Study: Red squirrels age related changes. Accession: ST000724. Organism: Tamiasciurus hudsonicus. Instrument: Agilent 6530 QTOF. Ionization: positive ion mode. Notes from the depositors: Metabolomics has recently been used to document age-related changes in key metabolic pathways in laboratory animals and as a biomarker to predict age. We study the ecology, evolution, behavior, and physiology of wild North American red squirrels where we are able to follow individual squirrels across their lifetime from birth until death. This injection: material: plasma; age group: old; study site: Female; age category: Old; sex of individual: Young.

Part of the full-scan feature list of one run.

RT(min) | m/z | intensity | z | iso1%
21.75 | 371.293 | 7.4e3 | 1 | 27
21.75 | 225.185 | 4.2e3 | - | -
21.75 | 207.174 | 3.0e3 | - | -
21.75 | 347.234 | 2.7e3 | - | -
21.76 | 257.618 | 4.5e3 | 2 | 43
21.76 | 499.280 | 2.8e3 | - | -
21.77 | 403.249 | 7.0e3 | 1 | 31
21.77 | 363.253 | 4.5e3 | - | -
21.77 | 457.293 | 3.3e3 | 1 | 36
21.77 | 495.329 | 3.0e3 | - | -
21.77 | 322.270 | 1.0e4 | - | -
21.77 | 283.233 | 6.1e3 | - | -
21.77 | 351.250 | 4.4e3 | - | -
21.77 | 282.278 | 4.2e3 | - | -
21.77 | 324.225 | 4.0e3 | - | -
21.77 | 409.291 | 2.6e3 | - | -
21.78 | 417.266 | 3.3e3 | - | -
21.79 | 287.223 | 1.1e4 | 1 | 22
21.79 | 168.098 | 7.9e3 | - | -
21.79 | 311.216 | 7.1e3 | - | -
21.79 | 342.300 | 5.0e3 | - | -
21.79 | 188.612 | 4.7e3 | - | -
21.79 | 328.284 | 3.8e3 | - | -
21.79 | 537.409 | 3.0e3 | - | -
21.79 | 433.284 | 3.0e3 | - | -
21.80 | 427.290 | 3.9e3 | - | -
21.80 | 142.988 | 3.0e3 | - | -
21.80 | 449.294 | 2.6e3 | - | -
21.80 | 255.228 | 2.6e3 | - | -
21.81 | 577.405 | 8.3e3 | 1 | 40
21.81 | 305.244 | 4.9e3 | - | -
21.81 | 415.288 | 3.5e3 | - | -
21.82 | 293.213 | 9.0e3 | - | -
21.82 | 331.227 | 5.2e3 | - | -
21.82 | 357.277 | 4.7e3 | - | -
21.82 | 438.227 | 3.6e3 | - | -
21.83 | 557.441 | 1.0e4 | 1 | 36
21.83 | 303.234 | 6.6e3 | - | -
21.83 | 284.331 | 6.4e3 | - | -
21.83 | 307.227 | 6.0e3 | 1 | 30
21.83 | 431.278 | 5.2e3 | - | -
21.83 | 394.328 | 3.8e3 | - | -
21.83 | 493.315 | 3.6e3 | - | -
21.83 | 407.284 | 3.3e3 | - | -
21.83 | 369.383 | 3.2e3 | - | -
21.83 | 601.404 | 3.2e3 | - | -
21.83 | 479.306 | 3.2e3 | - | -
21.83 | 253.215 | 2.9e3 | - | -
21.83 | 345.235 | 2.9e3 | - | -
21.83 | 475.306 | 2.6e3 | - | -
21.83 | 373.238 | 2.6e3 | - | -
21.83 | 239.133 | 1.4e4 | - | -
21.83 | 327.151 | 1.2e4 | 1 | 25
21.83 | 299.257 | 1.1e4 | - | -
21.83 | 296.132 | 9.3e3 | 1 | 25
21.83 | 439.311 | 9.2e3 | - | -
21.83 | 285.138 | 8.1e3 | - | -
21.83 | 430.390 | 6.4e3 | - | -
21.83 | 597.403 | 5.5e3 | 1 | 42
21.83 | 402.239 | 4.9e3 | - | -
21.83 | 639.455 | 4.7e3 | 1 | 42
21.83 | 140.583 | 4.6e3 | - | -
21.83 | 477.296 | 3.2e3 | - | -
21.83 | 318.148 | 3.2e3 | - | -
21.83 | 161.097 | 2.6e3 | - | -
21.84 | 263.236 | 1.1e4 | - | -
21.84 | 506.325 | 7.9e3 | 1 | 45
21.84 | 347.222 | 7.2e3 | - | -
21.84 | 353.176 | 4.7e3 | - | -
21.84 | 564.309 | 4.5e3 | - | -
21.84 | 528.312 | 4.0e3 | - | -
21.84 | 300.129 | 3.0e3 | - | -
21.84 | 271.160 | 2.7e3 | - | -
21.84 | 326.166 | 2.6e3 | - | -
21.85 | 427.764 | 1.6e4 | 2 | 52
21.85 | 598.266 | 7.3e3 | 1 | 34
21.85 | 104.107 | 6.2e3 | - | -
21.85 | 592.250 | 4.0e3 | - | -
21.85 | 756.449 | 3.7e3 | - | -
21.85 | 314.269 | 3.6e3 | - | -
21.85 | 860.529 | 3.1e3 | - | -
21.85 | 858.517 | 2.5e3 | - | -
21.86 | 556.280 | 7.7e3 | - | -
21.86 | 426.757 | 7.5e3 | 2 | 53
21.86 | 608.290 | 4.9e3 | - | -
21.86 | 897.571 | 3.8e3 | 1 | 47
21.86 | 824.933 | 3.5e3 | 2 | 78
21.87 | 545.285 | 1.6e4 | 2 | 55
21.87 | 798.962 | 1.5e4 | 2 | 92
21.87 | 286.125 | 6.1e3 | - | -
21.87 | 529.311 | 3.4e3 | 2 | 73
21.87 | 530.307 | 2.5e3 | - | -
21.88 | 286.626 | 1.3e4 | 2 | 32
21.88 | 482.324 | 1.2e4 | - | -
21.88 | 804.940 | 1.0e4 | 2 | 79
21.88 | 544.781 | 8.6e3 | - | -
21.88 | 288.625 | 7.8e3 | 2 | 32
21.88 | 803.941 | 7.8e3 | 2 | 72
21.88 | 277.621 | 3.8e3 | - | -
21.88 | 803.440 | 3.8e3 | - | -
